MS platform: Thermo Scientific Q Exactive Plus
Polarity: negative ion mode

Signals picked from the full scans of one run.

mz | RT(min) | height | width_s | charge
89.024 | 0.06 | 6.7e5 | 3 | -
116.928 | 0.14 | 4.4e5 | 24 | -
89.024 | 0.19 | 6.7e5 | 8 | -
96.970 | 0.23 | 1.9e5 | 2 | -
88.988 | 0.26 | 6.7e5 | 18 | -
121.029 | 0.44 | 1.8e5 | 18 | -
121.029 | 0.50 | 1.8e5 | 7 | -
89.024 | 0.51 | 6.0e5 | 3 | -
116.928 | 0.51 | 3.8e5 | 4 | -
117.019 | 0.56 | 1.5e5 | 6 | -
112.986 | 0.58 | 4.8e5 | 5 | -
191.946 | 0.62 | 3.3e5 | 6 | -
320.886 | 0.62 | 8.9e4 | 2 | -
175.968 | 0.64 | 4.4e5 | 4 | -
472.924 | 0.65 | 7.1e5 | 4 | 1
744.857 | 0.65 | 4.5e5 | 4 | -
745.858 | 0.65 | 4.5e5 | 4 | -
614.899 | 0.65 | 4.4e5 | 2 | -
616.898 | 0.65 | 3.7e5 | 4 | -
358.944 | 0.65 | 3.0e5 | 4 | -
588.903 | 0.65 | 2.8e5 | 3 | -
587.906 | 0.65 | 1.7e5 | 3 | -
262.930 | 0.65 | 1.3e5 | 4 | -
630.877 | 0.66 | 7.9e5 | 4 | -
602.882 | 0.66 | 6.5e5 | 3 | -
632.876 | 0.66 | 6.4e5 | 4 | 1
631.878 | 0.66 | 5.7e5 | 4 | -
603.883 | 0.66 | 4.8e5 | 3 | -
746.857 | 0.66 | 4.3e5 | 4 | -
390.933 | 0.66 | 4.3e5 | 4 | -
604.881 | 0.66 | 4.0e5 | 3 | 1
876.866 | 0.66 | 3.7e5 | 3 | -
875.867 | 0.66 | 3.5e5 | 3 | -
102.989 | 0.66 | 2.9e5 | 5 | -
874.865 | 0.66 | 2.8e5 | 3 | -
754.368 | 0.66 | 2.7e5 | 3 | -
761.357 | 0.66 | 2.3e5 | 3 | -
86.994 | 0.66 | 2.1e5 | 4 | -
883.855 | 0.66 | 2.0e5 | 3 | 2
639.366 | 0.66 | 1.7e5 | 3 | -
810.860 | 0.66 | 1.6e5 | 3 | 2
818.349 | 0.66 | 1.5e5 | 3 | -
732.839 | 0.66 | 1.2e5 | 3 | -
162.980 | 0.66 | 7.8e4 | 4 | -
762.856 | 0.68 | 9.0e5 | 3 | 1
761.858 | 0.68 | 8.7e5 | 3 | -
760.857 | 0.68 | 8.4e5 | 3 | -
422.886 | 0.68 | 7.8e5 | 3 | -
634.837 | 0.68 | 7.7e5 | 2 | 1
488.902 | 0.68 | 7.3e5 | 3 | 1
891.845 | 0.68 | 7.0e5 | 2 | 2
406.909 | 0.68 | 6.6e5 | 4 | 1
520.891 | 0.68 | 6.5e5 | 3 | -
704.844 | 0.68 | 6.4e5 | 2 | 2
308.907 | 0.68 | 6.0e5 | 3 | -
712.833 | 0.68 | 5.9e5 | 2 | -
769.845 | 0.68 | 5.8e5 | 2 | 2
536.867 | 0.68 | 5.7e5 | 2 | 1
908.822 | 0.68 | 5.4e5 | 2 | -
115.989 | 0.68 | 5.2e5 | 6 | -
890.844 | 0.68 | 5.0e5 | 2 | -
552.845 | 0.68 | 5.0e5 | 2 | -
654.843 | 0.68 | 5.0e5 | 3 | -
131.984 | 0.68 | 4.8e5 | 6 | -
590.865 | 0.68 | 4.4e5 | 2 | -
906.823 | 0.68 | 4.4e5 | 2 | -
711.833 | 0.68 | 4.0e5 | 2 | -
696.855 | 0.68 | 4.0e5 | 3 | 2
826.838 | 0.68 | 3.7e5 | 2 | 2
762.357 | 0.68 | 3.4e5 | 3 | -
118.966 | 0.68 | 3.4e5 | 5 | -
1006.811 | 0.68 | 3.3e5 | 3 | 1
780.831 | 0.68 | 3.3e5 | 2 | -
834.826 | 0.68 | 3.3e5 | 3 | -
769.346 | 0.68 | 3.3e5 | 2 | -
893.845 | 0.68 | 3.1e5 | 2 | -
639.866 | 0.68 | 2.9e5 | 2 | -
753.369 | 0.68 | 2.8e5 | 3 | 2
818.849 | 0.68 | 2.5e5 | 3 | 2
885.356 | 0.68 | 2.2e5 | 2 | -
582.875 | 0.68 | 2.2e5 | 2 | -
1004.812 | 0.68 | 2.1e5 | 2 | -
590.365 | 0.68 | 1.8e5 | 3 | -
836.350 | 0.68 | 1.8e5 | 2 | -
695.856 | 0.68 | 1.7e5 | 3 | -
942.328 | 0.68 | 1.7e5 | 3 | -
826.339 | 0.68 | 1.6e5 | 3 | -
359.945 | 0.68 | 1.6e5 | 3 | -
734.838 | 0.68 | 1.3e5 | 2 | -
748.838 | 0.68 | 1.3e5 | 3 | -
901.333 | 0.68 | 1.2e5 | 2 | -
218.946 | 0.68 | 1.1e5 | 3 | -
305.927 | 0.69 | 4.1e5 | 5 | -
97.439 | 0.69 | 3.8e5 | 6 | -
156.963 | 0.69 | 2.1e5 | 5 | -
312.903 | 0.69 | 1.3e5 | 4 | -
469.204 | 0.71 | 8.2e5 | 2 | -
242.944 | 0.71 | 6.0e5 | 2 | -
277.141 | 0.71 | 3.8e5 | 2 | -
285.132 | 0.71 | 1.8e5 | 5 | -
291.156 | 0.71 | 1.6e5 | 3 | -
155.066 | 0.73 | 7.3e5 | 4 | -
241.092 | 0.73 | 2.8e5 | 3 | -
345.106 | 0.73 | 2.6e5 | 5 | -
98.956 | 0.73 | 1.7e5 | 7 | -
289.140 | 0.73 | 1.7e5 | 5 | -
265.104 | 0.74 | 7.9e5 | 3 | -
317.147 | 0.74 | 5.4e5 | 5 | -
335.157 | 0.74 | 8.9e4 | 3 | -
215.009 | 0.75 | 8.4e5 | 3 | -
217.119 | 0.75 | 5.2e5 | 5 | -
222.098 | 0.75 | 4.9e5 | 8 | -
239.017 | 0.75 | 4.9e5 | 4 | -
293.136 | 0.75 | 1.4e5 | 4 | -
307.125 | 0.77 | 8.0e5 | 5 | -
202.083 | 0.77 | 7.7e5 | 2 | -
334.126 | 0.77 | 7.0e5 | 3 | -
202.012 | 0.77 | 4.6e5 | 4 | -
161.057 | 0.77 | 3.8e5 | 3 | -
303.120 | 0.77 | 3.5e5 | 8 | -
178.072 | 0.77 | 3.3e5 | 4 | -
182.013 | 0.77 | 2.9e5 | 3 | -
162.041 | 0.77 | 2.7e5 | 5 | -
146.038 | 0.78 | 7.5e5 | 2 | -
294.083 | 0.78 | 5.5e5 | 4 | -
293.099 | 0.78 | 5.3e5 | 3 | -
146.058 | 0.78 | 3.1e5 | 3 | -
194.067 | 0.78 | 2.5e5 | 4 | -
299.136 | 0.78 | 1.9e5 | 3 | -
213.007 | 0.79 | 8.4e5 | 2 | -
245.125 | 0.79 | 8.0e5 | 3 | -
1027.352 | 0.79 | 7.7e5 | 6 | 1
243.018 | 0.79 | 7.1e5 | 5 | -
253.057 | 0.79 | 6.9e5 | 4 | -
162.077 | 0.79 | 6.8e5 | 4 | -
275.054 | 0.79 | 6.8e5 | 3 | -
312.094 | 0.79 | 6.5e5 | 3 | -
164.039 | 0.79 | 5.6e5 | 3 | -
305.065 | 0.79 | 5.5e5 | 3 | -
260.089 | 0.79 | 5.3e5 | 3 | -
327.093 | 0.79 | 4.9e5 | 6 | -
214.033 | 0.79 | 4.7e5 | 3 | -
976.372 | 0.79 | 4.7e5 | 3 | -
638.215 | 0.79 | 4.7e5 | 3 | -
118.931 | 0.79 | 4.5e5 | 4 | -
230.007 | 0.79 | 4.3e5 | 4 | -
1025.335 | 0.79 | 2.9e5 | 4 | -
250.093 | 0.79 | 2.9e5 | 7 | -
421.065 | 0.79 | 2.8e5 | 4 | -
335.146 | 0.79 | 2.4e5 | 3 | -
200.068 | 0.79 | 2.1e5 | 3 | -
176.056 | 0.80 | 8.2e5 | 6 | -
483.139 | 0.80 | 7.9e5 | 2 | -
356.120 | 0.80 | 6.2e5 | 3 | -
278.088 | 0.80 | 4.3e5 | 5 | -
371.083 | 0.80 | 3.8e5 | 3 | -
190.072 | 0.80 | 3.7e5 | 5 | -
1189.387 | 0.80 | 3.2e5 | 4 | -
460.167 | 0.80 | 3.0e5 | 4 | -
88.004 | 0.80 | 2.3e5 | 5 | -
798.274 | 0.80 | 1.9e5 | 4 | -
287.053 | 0.82 | 9.0e5 | 5 | -
328.071 | 0.82 | 9.0e5 | 3 | -
131.035 | 0.82 | 8.9e5 | 6 | -
428.141 | 0.82 | 7.6e5 | 4 | -
636.199 | 0.82 | 7.5e5 | 3 | -
318.131 | 0.82 | 6.9e5 | 4 | -
221.030 | 0.82 | 6.8e5 | 3 | -
812.292 | 0.82 | 6.6e5 | 5 | -
863.294 | 0.82 | 5.8e5 | 6 | 1
680.220 | 0.82 | 5.4e5 | 4 | 2
185.057 | 0.82 | 5.3e5 | 5 | -
1037.380 | 0.82 | 4.6e5 | 5 | 1
1153.410 | 0.82 | 4.4e5 | 5 | 1
432.209 | 0.82 | 4.3e5 | 6 | -
268.104 | 0.82 | 4.0e5 | 6 | -
842.320 | 0.82 | 4.0e5 | 6 | 2
317.064 | 0.82 | 2.9e5 | 3 | -
140.986 | 0.82 | 2.8e5 | 3 | -
290.099 | 0.82 | 2.6e5 | 3 | -
236.078 | 0.83 | 8.2e5 | 3 | -
873.323 | 0.83 | 8.1e5 | 5 | 1
385.099 | 0.83 | 7.5e5 | 4 | -
827.291 | 0.83 | 6.9e5 | 5 | 1
453.119 | 0.83 | 6.4e5 | 4 | -
456.136 | 0.83 | 6.4e5 | 3 | -
442.156 | 0.83 | 5.5e5 | 4 | -
761.267 | 0.83 | 5.3e5 | 5 | -
359.119 | 0.83 | 5.2e5 | 5 | -
100.040 | 0.83 | 4.3e5 | 6 | -
1035.364 | 0.83 | 4.0e5 | 5 | -
361.090 | 0.83 | 3.9e5 | 5 | -
623.203 | 0.83 | 3.8e5 | 3 | -
632.204 | 0.83 | 3.5e5 | 8 | -
974.358 | 0.83 | 3.4e5 | 5 | -
257.034 | 0.83 | 3.3e5 | 4 | -
519.157 | 0.83 | 3.0e5 | 3 | -
923.351 | 0.83 | 2.8e5 | 5 | 2
517.141 | 0.83 | 2.7e5 | 5 | -
761.769 | 0.83 | 2.2e5 | 8 | -
